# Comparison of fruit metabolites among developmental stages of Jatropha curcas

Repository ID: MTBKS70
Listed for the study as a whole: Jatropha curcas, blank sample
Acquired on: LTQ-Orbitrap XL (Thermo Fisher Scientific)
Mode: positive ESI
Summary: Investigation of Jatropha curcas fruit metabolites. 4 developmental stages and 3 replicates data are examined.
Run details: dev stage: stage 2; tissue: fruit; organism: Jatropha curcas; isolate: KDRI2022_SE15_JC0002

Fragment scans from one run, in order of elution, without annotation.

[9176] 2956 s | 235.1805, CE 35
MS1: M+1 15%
m/z	Height
86.055	1.00
87.074	0.06

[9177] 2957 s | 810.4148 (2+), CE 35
m/z	Height
666.161	0.11
680.059	0.42
681.055	0.10
722.664	0.11
736.609	1.00
737.590	0.17
788.132	0.12
793.245	0.05
801.960	0.25
994.432	0.04
1065.442	0.08
1066.462	0.04
1164.460	0.17
1165.515	0.11
1221.533	0.08

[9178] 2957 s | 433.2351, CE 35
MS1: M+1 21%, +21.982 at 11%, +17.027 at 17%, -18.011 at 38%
m/z	Height
243.275	0.10
261.226	0.28
317.301	0.05
335.284	0.50
415.103	1.00

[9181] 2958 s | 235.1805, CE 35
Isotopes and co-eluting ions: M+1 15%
m/z	Height
86.033	1.00
87.056	0.07

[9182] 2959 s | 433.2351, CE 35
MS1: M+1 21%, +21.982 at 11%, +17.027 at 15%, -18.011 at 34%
m/z	Height
243.234	0.11
261.235	0.25
335.279	0.43
415.119	1.00

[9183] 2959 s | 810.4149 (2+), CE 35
m/z	Height
666.220	0.16
680.190	0.60
681.007	0.19
723.095	0.13
736.407	0.27
737.020	1.00
737.987	0.05
788.324	0.15
789.107	0.05
794.164	0.06
802.325	0.57
1065.452	0.07
1066.519	0.09
1164.545	0.16
1165.492	0.21
1166.498	0.06
1221.562	0.06
1222.528	0.11

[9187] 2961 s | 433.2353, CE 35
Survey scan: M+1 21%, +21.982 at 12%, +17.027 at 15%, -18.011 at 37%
m/z	Height
243.302	0.11
261.262	0.23
335.281	0.41
415.142	1.00
416.219	0.04

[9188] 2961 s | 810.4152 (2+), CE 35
m/z	Height
666.113	0.16
666.988	0.05
680.135	0.70
681.014	0.11
722.418	0.05
723.174	0.14
736.319	0.37
736.986	1.00
788.290	0.16
802.135	0.67
802.976	0.09
1065.407	0.09
1066.504	0.08
1164.437	0.17
1165.515	0.23
1166.465	0.07
1221.498	0.08
1222.580	0.10

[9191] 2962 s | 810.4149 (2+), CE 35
m/z	Height
665.924	0.11
666.535	0.11
680.106	0.81
681.129	0.13
722.652	0.20
727.747	0.08
736.399	1.00
737.053	0.92
737.882	0.07
788.054	0.26
793.120	0.09
801.768	0.18
1065.446	0.12
1066.419	0.08
1164.505	0.30
1165.476	0.18
1221.518	0.13
1222.499	0.08

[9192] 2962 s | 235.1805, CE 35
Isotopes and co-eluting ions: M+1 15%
m/z	Height
86.069	1.00
87.050	0.06

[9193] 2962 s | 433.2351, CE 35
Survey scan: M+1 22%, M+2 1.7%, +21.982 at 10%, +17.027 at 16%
m/z	Height
261.284	0.25
335.284	0.41
415.121	1.00

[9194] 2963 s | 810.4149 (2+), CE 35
m/z	Height
666.477	0.17
680.249	0.58
680.981	0.22
722.855	0.15
736.431	0.24
737.058	1.00
737.912	0.09
788.430	0.14
789.184	0.05
793.489	0.05
794.326	0.05
802.350	0.62
1065.538	0.07
1066.463	0.10
1164.435	0.10
1165.468	0.24
1166.484	0.07
1222.469	0.12

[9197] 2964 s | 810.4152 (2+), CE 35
m/z	Height
665.882	0.15
666.601	0.08
679.888	0.48
680.544	0.41
722.397	0.13
723.062	0.12
736.390	1.00
737.042	0.80
737.961	0.08
787.929	0.18
788.717	0.13
801.816	0.18
1065.409	0.12
1164.478	0.29
1165.491	0.18
1166.529	0.07
1221.562	0.11
1222.590	0.08

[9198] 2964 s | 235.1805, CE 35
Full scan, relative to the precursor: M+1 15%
m/z	Height
86.048	1.00
87.030	0.06

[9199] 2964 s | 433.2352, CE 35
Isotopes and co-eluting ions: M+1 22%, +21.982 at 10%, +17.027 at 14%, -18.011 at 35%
m/z	Height
243.241	0.12
261.178	0.25
335.302	0.43
415.161	1.00

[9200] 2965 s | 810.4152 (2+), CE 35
m/z	Height
665.851	0.09
666.567	0.10
680.143	0.57
681.052	0.09
722.668	0.14
727.995	0.05
736.603	1.00
737.469	0.22
788.130	0.17
793.616	0.06
801.822	0.41
802.523	0.26
1065.422	0.10
1066.433	0.06
1164.455	0.20
1165.470	0.16
1221.496	0.09
1222.551	0.07

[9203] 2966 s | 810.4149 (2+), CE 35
m/z	Height
665.852	0.08
666.703	0.08
679.925	0.33
680.589	0.23
722.422	0.08
723.193	0.09
736.609	1.00
737.563	0.16
787.892	0.09
788.604	0.10
793.053	0.05
801.734	0.11
1065.473	0.08
1164.527	0.21
1165.525	0.11
1166.472	0.05
1221.556	0.09
1222.540	0.06

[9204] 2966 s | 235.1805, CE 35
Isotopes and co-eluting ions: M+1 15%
m/z	Height
86.058	1.00
87.082	0.06

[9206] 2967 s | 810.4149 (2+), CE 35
m/z	Height
665.867	0.10
666.559	0.14
679.813	0.34
680.520	0.50
722.672	0.19
736.364	0.64
737.032	1.00
788.123	0.20
788.983	0.07
793.590	0.07
801.795	0.50
802.550	0.33
1065.450	0.12
1066.503	0.07
1164.514	0.28
1165.486	0.22
1221.568	0.11
1222.522	0.09

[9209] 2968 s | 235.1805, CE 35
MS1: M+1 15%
m/z	Height
86.040	1.00
87.132	0.07

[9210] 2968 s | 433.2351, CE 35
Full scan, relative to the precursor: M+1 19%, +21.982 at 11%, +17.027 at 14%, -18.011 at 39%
m/z	Height
243.229	0.09
261.247	0.23
335.265	0.37
415.075	1.00

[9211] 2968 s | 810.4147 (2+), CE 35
m/z	Height
666.345	0.20
680.243	0.91
722.433	0.08
723.200	0.14
736.362	0.54
737.052	1.00
787.806	0.08
788.590	0.17
794.145	0.05
801.856	0.49
802.526	0.40
1065.450	0.13
1066.469	0.07
1164.482	0.26
1165.504	0.23
1166.527	0.06
1221.589	0.12
1222.513	0.09

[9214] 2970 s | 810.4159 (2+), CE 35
m/z	Height
665.850	0.07
666.543	0.08
679.803	0.25
680.544	0.31
722.607	0.14
727.690	0.04
736.605	1.00
737.539	0.17
787.847	0.11
788.620	0.09
793.124	0.05
801.673	0.13
1065.471	0.08
1164.518	0.18
1165.489	0.11
1166.534	0.04
1221.517	0.08
1222.423	0.05

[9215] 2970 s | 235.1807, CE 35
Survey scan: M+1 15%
m/z	Height
86.083	1.00
87.115	0.06

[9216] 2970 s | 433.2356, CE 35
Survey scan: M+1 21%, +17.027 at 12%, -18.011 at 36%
m/z	Height
243.228	0.10
261.216	0.22
335.301	0.37
415.098	1.00

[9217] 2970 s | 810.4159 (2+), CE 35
m/z	Height
666.291	0.16
680.208	0.67
681.062	0.14
722.811	0.12
736.772	1.00
737.606	0.26
788.532	0.21
793.688	0.08
801.564	0.05
802.289	0.61
803.061	0.07
1065.481	0.05
1066.421	0.08
1164.457	0.15
1165.555	0.21
1166.467	0.07
1221.456	0.05
1222.547	0.11

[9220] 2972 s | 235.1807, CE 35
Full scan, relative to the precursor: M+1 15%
m/z	Height
86.044	1.00
87.141	0.06

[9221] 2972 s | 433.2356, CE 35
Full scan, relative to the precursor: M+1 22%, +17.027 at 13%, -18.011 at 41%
m/z	Height
243.270	0.11
261.227	0.25
335.286	0.38
415.169	1.00

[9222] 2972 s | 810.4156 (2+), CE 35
m/z	Height
665.824	0.09
666.527	0.14
680.201	0.70
681.083	0.11
722.720	0.18
736.339	0.45
737.045	1.00
788.272	0.17
789.168	0.06
793.755	0.06
801.855	0.39
802.527	0.37
1065.463	0.08
1066.476	0.08
1164.487	0.18
1165.484	0.20
1221.549	0.09
1222.572	0.10

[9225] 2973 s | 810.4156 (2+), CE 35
m/z	Height
666.072	0.13
680.145	0.55
722.651	0.13
736.599	1.00
737.571	0.16
787.816	0.08
788.613	0.10
793.230	0.04
801.711	0.15
994.369	0.05
1065.395	0.07
1066.485	0.04
1164.460	0.20
1165.534	0.11
1221.600	0.07

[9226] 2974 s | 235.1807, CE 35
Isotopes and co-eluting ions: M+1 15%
m/z	Height
86.053	1.00
87.028	0.07

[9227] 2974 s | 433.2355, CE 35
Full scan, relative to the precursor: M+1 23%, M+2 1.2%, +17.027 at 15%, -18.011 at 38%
m/z	Height
243.297	0.11
261.222	0.23
335.311	0.36
415.088	1.00

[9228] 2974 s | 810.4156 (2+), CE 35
m/z	Height
666.271	0.16
679.835	0.21
680.494	0.48
722.793	0.15
736.709	1.00
737.621	0.22
788.237	0.16
789.049	0.06
793.937	0.05
801.811	0.25
802.489	0.39
1065.490	0.07
1066.476	0.07
1164.617	0.17
1165.525	0.17
1166.451	0.06
1221.544	0.07
1222.524	0.09

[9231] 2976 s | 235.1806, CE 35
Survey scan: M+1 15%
m/z	Height
86.050	1.00
87.150	0.06

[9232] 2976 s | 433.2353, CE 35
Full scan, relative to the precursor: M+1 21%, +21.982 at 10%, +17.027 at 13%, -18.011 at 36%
m/z	Height
243.225	0.10
261.228	0.24
335.298	0.36
415.092	1.00

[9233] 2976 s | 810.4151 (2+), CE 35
m/z	Height
666.206	0.17
680.208	0.67
681.087	0.14
722.821	0.16
723.567	0.06
736.449	0.45
737.080	1.00
788.600	0.16
802.169	0.62
802.944	0.07
994.444	0.05
1065.498	0.09
1066.444	0.07
1164.445	0.17
1165.549	0.22
1166.564	0.07
1221.504	0.06
1222.440	0.10

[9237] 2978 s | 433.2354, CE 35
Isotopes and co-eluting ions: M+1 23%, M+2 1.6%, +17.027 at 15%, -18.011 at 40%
m/z	Height
243.247	0.09
261.198	0.23
335.335	0.38
415.063	1.00

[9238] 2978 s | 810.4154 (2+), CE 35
m/z	Height
665.919	0.11
666.563	0.14
679.917	0.45
680.547	0.53
722.431	0.10
723.137	0.15
736.401	0.81
737.056	1.00
788.293	0.24
801.849	0.50
802.483	0.28
994.344	0.07
1065.444	0.12
1066.455	0.08
1164.486	0.27
1165.514	0.23
1221.503	0.12
1222.533	0.11

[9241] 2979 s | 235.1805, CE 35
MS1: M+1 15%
m/z	Height
86.061	1.00
87.053	0.06

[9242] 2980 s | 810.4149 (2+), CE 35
m/z	Height
665.874	0.09
666.663	0.06
679.772	0.26
680.409	0.21
681.090	0.10
722.583	0.13
723.537	0.05
736.592	1.00
737.501	0.23
788.015	0.14
793.452	0.05
802.003	0.28
1065.521	0.08
1066.482	0.05
1164.384	0.22
1165.506	0.13
1221.484	0.07
1222.593	0.06

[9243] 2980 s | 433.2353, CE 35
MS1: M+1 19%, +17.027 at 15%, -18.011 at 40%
m/z	Height
243.287	0.09
261.216	0.28
317.281	0.05
335.289	0.44
415.156	1.00

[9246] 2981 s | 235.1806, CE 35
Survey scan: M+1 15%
m/z	Height
86.038	1.00
87.104	0.07

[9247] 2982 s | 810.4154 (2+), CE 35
m/z	Height
665.841	0.08
666.617	0.08
679.786	0.25
680.534	0.32
681.573	0.05
722.619	0.13
736.597	1.00
737.518	0.25
788.067	0.14
793.130	0.05
801.827	0.27
802.618	0.05
994.482	0.05
1065.460	0.08
1164.525	0.20
1165.569	0.12
1221.477	0.08
1222.517	0.05

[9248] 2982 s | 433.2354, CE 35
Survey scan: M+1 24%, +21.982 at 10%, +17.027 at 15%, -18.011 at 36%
m/z	Height
243.292	0.08
261.277	0.29
335.240	0.39
415.113	1.00

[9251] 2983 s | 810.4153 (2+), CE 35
m/z	Height
665.864	0.13
666.579	0.13
680.078	0.91
680.998	0.16
722.678	0.21
736.376	1.00
737.041	0.96
737.930	0.07
787.849	0.13
788.562	0.13
793.104	0.08
801.949	0.25
1065.482	0.14
1066.557	0.08
1164.478	0.30
1165.532	0.21
1221.474	0.10
1222.594	0.08

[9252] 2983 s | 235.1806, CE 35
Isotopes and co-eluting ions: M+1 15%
m/z	Height
86.055	1.00
87.116	0.06

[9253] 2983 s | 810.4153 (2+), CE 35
m/z	Height
665.830	0.05
666.560	0.08
680.054	0.44
680.936	0.09
722.626	0.13
736.588	1.00
737.642	0.21
788.151	0.15
793.451	0.06
801.530	0.09
802.214	0.23
1065.431	0.09
1066.482	0.05
1164.500	0.18
1165.512	0.12
1166.540	0.04
1221.501	0.06
1222.503	0.07

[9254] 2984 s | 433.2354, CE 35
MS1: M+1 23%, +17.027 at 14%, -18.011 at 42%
m/z	Height
243.297	0.09
261.238	0.29
335.282	0.41
415.151	1.00

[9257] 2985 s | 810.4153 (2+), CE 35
m/z	Height
665.852	0.12
666.523	0.10
679.875	0.58
680.541	0.41
681.485	0.07
722.646	0.22
727.743	0.06
736.352	0.96
737.125	1.00
788.118	0.24
793.015	0.11
801.770	0.25
994.386	0.07
1065.406	0.12
1164.521	0.35
1165.538	0.17
1221.489	0.12
1222.540	0.09

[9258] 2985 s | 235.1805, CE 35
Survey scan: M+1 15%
m/z	Height
86.040	1.00
87.043	0.06

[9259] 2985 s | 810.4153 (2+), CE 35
m/z	Height
665.844	0.11
666.572	0.10
679.872	0.46
680.571	0.42
722.370	0.10
723.091	0.13
736.343	0.77
737.023	1.00
738.021	0.08
787.896	0.11
788.566	0.15
793.989	0.08
802.013	0.32
1065.458	0.13
1164.488	0.29
1165.552	0.18
1221.489	0.10
1222.536	0.09

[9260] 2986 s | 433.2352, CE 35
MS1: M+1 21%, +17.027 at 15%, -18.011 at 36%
m/z	Height
243.238	0.09
261.201	0.28
335.212	0.46
415.117	1.00

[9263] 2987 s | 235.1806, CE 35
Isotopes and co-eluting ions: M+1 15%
m/z	Height
86.048	1.00
87.115	0.06

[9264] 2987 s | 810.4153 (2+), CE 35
m/z	Height
665.816	0.08
666.546	0.04
680.062	0.45
681.021	0.11
722.628	0.14
736.623	1.00
737.577	0.19
788.096	0.15
793.625	0.08
801.808	0.24
802.460	0.05
1065.461	0.08
1066.549	0.04
1164.482	0.18
1165.480	0.12
1166.513	0.04
1221.526	0.07
1222.451	0.05

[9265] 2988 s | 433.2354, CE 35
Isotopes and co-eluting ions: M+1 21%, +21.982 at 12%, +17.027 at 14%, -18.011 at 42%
m/z	Height
261.324	0.26
317.374	0.04
335.245	0.41
367.155	0.04
415.159	1.00

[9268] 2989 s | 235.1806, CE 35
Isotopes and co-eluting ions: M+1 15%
m/z	Height
85.991	1.00
87.088	0.06

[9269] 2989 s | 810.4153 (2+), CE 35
m/z	Height
665.761	0.08
666.592	0.08
679.815	0.27
680.541	0.31
722.359	0.07
723.197	0.07
736.603	1.00
737.589	0.22
788.059	0.16
793.224	0.06
801.819	0.26
802.468	0.05
1065.401	0.08
1164.476	0.21
1165.525	0.11
1166.504	0.05
1221.492	0.08
1222.557	0.05

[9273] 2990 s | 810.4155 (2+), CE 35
m/z	Height
665.857	0.14
666.576	0.12
680.075	0.81
681.085	0.16
722.525	0.15
723.357	0.08
727.651	0.07
736.352	1.00
737.107	0.94
788.103	0.24
788.930	0.06
793.198	0.12
801.787	0.19
1065.424	0.13
1066.446	0.07
1164.498	0.31
1165.523	0.19
1221.515	0.13

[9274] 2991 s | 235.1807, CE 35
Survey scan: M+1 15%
m/z	Height
86.019	1.00
87.095	0.06

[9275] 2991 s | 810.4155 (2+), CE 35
m/z	Height
665.855	0.07
666.601	0.07
679.807	0.27
680.411	0.22
681.088	0.09
722.424	0.08
723.058	0.08
736.602	1.00
737.515	0.22
788.048	0.16
793.249	0.05
801.805	0.24
802.537	0.07
1065.501	0.08
1164.471	0.19
1165.608	0.13
1221.500	0.08
1222.548	0.06

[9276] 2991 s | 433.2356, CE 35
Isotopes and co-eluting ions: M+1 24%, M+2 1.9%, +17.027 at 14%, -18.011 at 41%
m/z	Height
243.284	0.10
261.304	0.28
335.335	0.45
415.149	1.00

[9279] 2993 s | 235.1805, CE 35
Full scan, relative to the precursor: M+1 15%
m/z	Height
86.059	1.00
87.108	0.05

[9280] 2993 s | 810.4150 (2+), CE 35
m/z	Height
666.096	0.18
680.119	0.87
680.934	0.13
722.694	0.20
736.381	1.00
737.061	0.98
738.082	0.09
787.871	0.18
788.564	0.17
793.571	0.11
801.411	0.09
802.095	0.31
1065.442	0.15
1066.462	0.08
1164.465	0.34
1165.518	0.21
1221.568	0.13
1222.598	0.09

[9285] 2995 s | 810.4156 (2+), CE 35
m/z	Height
666.159	0.15
680.056	0.50
681.033	0.14
722.601	0.12
736.607	1.00
737.553	0.16
787.832	0.09
788.574	0.11
793.626	0.07
801.830	0.29
802.652	0.07
994.442	0.05
1065.466	0.07
1066.458	0.04
1164.475	0.20
1165.513	0.12
1166.561	0.05
1221.543	0.07

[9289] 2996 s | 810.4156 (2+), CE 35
m/z	Height
665.847	0.08
666.579	0.07
679.808	0.36
680.564	0.30
722.642	0.12
728.150	0.04
736.585	1.00
737.557	0.19
788.044	0.18
793.234	0.06
801.782	0.14
994.359	0.04
1065.411	0.07
1066.428	0.06
1164.520	0.22
1165.538	0.11
1221.472	0.07
1222.511	0.07

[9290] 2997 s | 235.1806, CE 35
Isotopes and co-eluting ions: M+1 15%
m/z	Height
86.046	1.00
87.134	0.08

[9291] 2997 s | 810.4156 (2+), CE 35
m/z	Height
665.761	0.06
666.637	0.07
679.797	0.23
680.543	0.33
722.605	0.12
736.597	1.00
737.575	0.19
788.079	0.17
793.132	0.05
801.807	0.26
802.411	0.09
1065.441	0.07
1066.470	0.05
1164.494	0.17
1165.505	0.12
1166.586	0.05
1221.572	0.08
1222.520	0.05

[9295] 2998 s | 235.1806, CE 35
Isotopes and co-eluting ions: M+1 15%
m/z	Height
86.054	1.00
87.043	0.06

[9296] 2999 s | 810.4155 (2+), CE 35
m/z	Height
665.809	0.06
666.527	0.08
679.826	0.23
680.538	0.30
722.360	0.06
723.007	0.05
736.609	1.00
737.599	0.17
788.233	0.16
793.103	0.05
801.381	0.05
802.064	0.23
1065.484	0.08
1164.578	0.18
1165.549	0.11
1166.507	0.04
1221.474	0.08
1222.545	0.05

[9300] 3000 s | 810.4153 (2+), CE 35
m/z	Height
665.856	0.08
666.495	0.05
679.924	0.27
680.546	0.24
722.393	0.07
723.100	0.07
736.633	1.00
737.573	0.15
788.097	0.14
789.066	0.04
793.566	0.05
802.063	0.10
1065.460	0.07
1164.475	0.17
1165.464	0.10
1221.513	0.06
1222.537	0.05

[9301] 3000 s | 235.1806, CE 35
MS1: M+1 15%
m/z	Height
86.050	1.00
87.086	0.06

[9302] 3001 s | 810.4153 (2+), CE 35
m/z	Height
666.015	0.21
680.059	0.79
681.017	0.11
722.348	0.10
723.159	0.11
727.740	0.07
736.349	1.00
737.063	0.93
737.947	0.11
788.189	0.25
801.960	0.59
994.385	0.07
1065.513	0.15
1164.515	0.30
1165.514	0.19
1166.532	0.08
1221.557	0.13
1222.569	0.09

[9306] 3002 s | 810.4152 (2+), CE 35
m/z	Height
666.031	0.24
680.029	0.85
680.996	0.21
722.340	0.12
723.090	0.15
727.758	0.07
736.280	0.90
737.022	1.00
738.016	0.11
788.134	0.24
789.266	0.07
793.708	0.13
801.973	0.18
1065.489	0.17
1164.474	0.31
1165.536	0.22
1221.486	0.16
1222.567	0.11

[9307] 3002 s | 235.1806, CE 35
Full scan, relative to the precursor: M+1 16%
m/z	Height
86.044	1.00
87.083	0.06
